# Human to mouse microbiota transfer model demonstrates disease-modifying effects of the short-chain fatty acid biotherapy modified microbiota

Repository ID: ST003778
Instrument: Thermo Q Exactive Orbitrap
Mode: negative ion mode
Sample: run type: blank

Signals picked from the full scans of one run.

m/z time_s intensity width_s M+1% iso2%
225.1604 1653 1.2e7 27 13 2
227.2012 1653 9.2e6 31 15 -
205.1593 1653 1.0e6 22 19 -
265.1473 1653 7.0e5 29 22 -
233.1542 1653 4.2e5 25 - -
91.0218 1653 3.3e5 25 - -
159.0843 1653 3.2e5 16 - -
133.0656 1653 2.6e5 14 - -
129.0918 1653 1.7e5 39 - -
220.1345 1653 1.6e5 21 - -
213.1857 1653 1.5e5 33 - -
143.0710 1653 1.3e5 21 - -
232.0434 1653 1.2e5 17 - -
223.1337 1653 1.2e5 21 - -
353.1999 1653 1.2e5 40 - -
487.3045 1654 3.6e6 26 28 38
473.3098 1654 6.7e5 30 - -
250.1443 1654 5.6e5 31 20 -
276.1964 1654 3.7e5 20 - -
495.2910 1654 1.5e5 83 - -
113.0242 1654 1.5e5 57 - -
143.0347 1654 1.4e5 61 - -
699.4767 1655 3.6e5 29 - -
299.2587 1655 2.8e5 28 - -
715.4693 1655 1.6e5 32 - -
239.1398 1655 1.2e5 43 - -
309.1734 1657 2.2e5 33 - -
229.2074 1657 1.5e5 17 - -
717.4808 1658 2.1e5 20 - -
263.1291 1658 1.6e5 20 - -
255.2601 1658 1.3e5 25 - -
94.9927 1659 3.3e5 12 - -
762.4788 1659 1.9e5 28 - -
238.1277 1659 1.4e5 8 - -
255.1878 1659 1.3e5 5 - -
178.0870 1659 1.3e5 19 - -
680.5039 1660 1.2e5 30 - -
474.3129 1662 2.0e5 21 - -
845.4584 1662 1.2e5 20 - -
106.0408 1663 1.3e6 8 - -
107.0360 1663 3.8e5 4 - -
185.1053 1664 1.7e5 35 - -
248.9728 1669 2.3e5 18 - -
94.9927 1680 1.8e5 36 - -
103.0398 1682 2.4e5 96 - -
90.9711 1683 2.7e5 35 - -
536.2909 1688 4.3e5 67 - -
537.2865 1689 5.5e5 65 29 -
263.1289 1692 1.3e5 39 - -
127.8970 1693 2.4e5 58 - -
106.0408 1694 4.7e6 4 - -
107.0361 1694 1.1e6 5 - -
109.0404 1694 9.0e5 4 - -
132.0564 1694 5.8e5 5 - -
145.0515 1694 5.3e5 6 - -
91.0299 1694 4.3e5 5 - -
120.0564 1694 3.2e5 5 - -
110.0357 1694 2.8e5 6 - -
131.0355 1694 2.8e5 4 - -
163.0620 1694 2.7e5 6 - -
148.0514 1694 2.6e5 6 - -
124.0514 1694 2.4e5 7 - -
123.0562 1694 2.1e5 6 - -
171.0670 1694 2.1e5 5 - -
157.0513 1694 2.0e5 5 - -
159.0669 1694 2.0e5 6 - -
97.0405 1694 2.0e5 6 - -
134.0358 1694 1.9e5 3 - -
186.0779 1694 1.9e5 6 - -
138.0671 1694 1.8e5 7 - -
118.0409 1694 1.5e5 3 - -
121.0405 1694 1.4e5 6 - -
535.2875 1696 1.4e6 67 - -
516.3294 1696 6.5e5 86 - -
714.4750 1700 1.7e5 41 - -
742.5010 1702 2.7e5 43 - -
700.4800 1702 1.8e5 20 - -
740.4968 1703 3.5e6 52 - -
93.0343 1703 1.7e5 16 - -
515.3270 1705 3.2e6 87 - -
496.3033 1705 1.3e5 18 - -
741.4987 1707 1.0e6 55 - -
214.8323 1707 2.4e5 55 - -
783.4575 1707 1.2e5 39 - -
514.3241 1708 1.2e7 87 - -
715.4707 1708 1.5e5 39 - -
114.9360 1711 1.6e6 105 - -
212.8343 1711 2.2e5 34 - -
254.0080 1711 1.9e5 28 - -
307.0037 1717 3.0e5 20 27 -
204.3332 1719 8.0e5 16 31 -
150.0016 1719 1.1e6 24 8 7
267.0250 1719 1.6e5 19 - -
116.9342 1721 7.7e5 104 - -
107.0359 1727 1.3e5 5 - -
167.9314 1737 3.3e5 69 - -
107.0360 1758 2.0e5 7 - -
146.9657 1762 1.7e6 85 - -
90.9711 1770 1.2e5 26 - -
106.0408 1797 1.5e6 4 6 -
107.0360 1797 2.9e5 4 - -
109.0405 1797 2.5e5 8 - -
132.0565 1797 1.8e5 4 - -
145.0515 1797 1.5e5 4 - -
136.0514 1797 1.4e5 4 - -
107.0360 1825 1.8e5 6 - -
106.0408 1826 9.3e5 6 - -
132.0565 1826 1.4e5 5 - -
132.0564 1872 1.4e5 9 - -
132.0564 1882 1.3e5 6 - -
107.0360 1883 1.3e5 18 - -
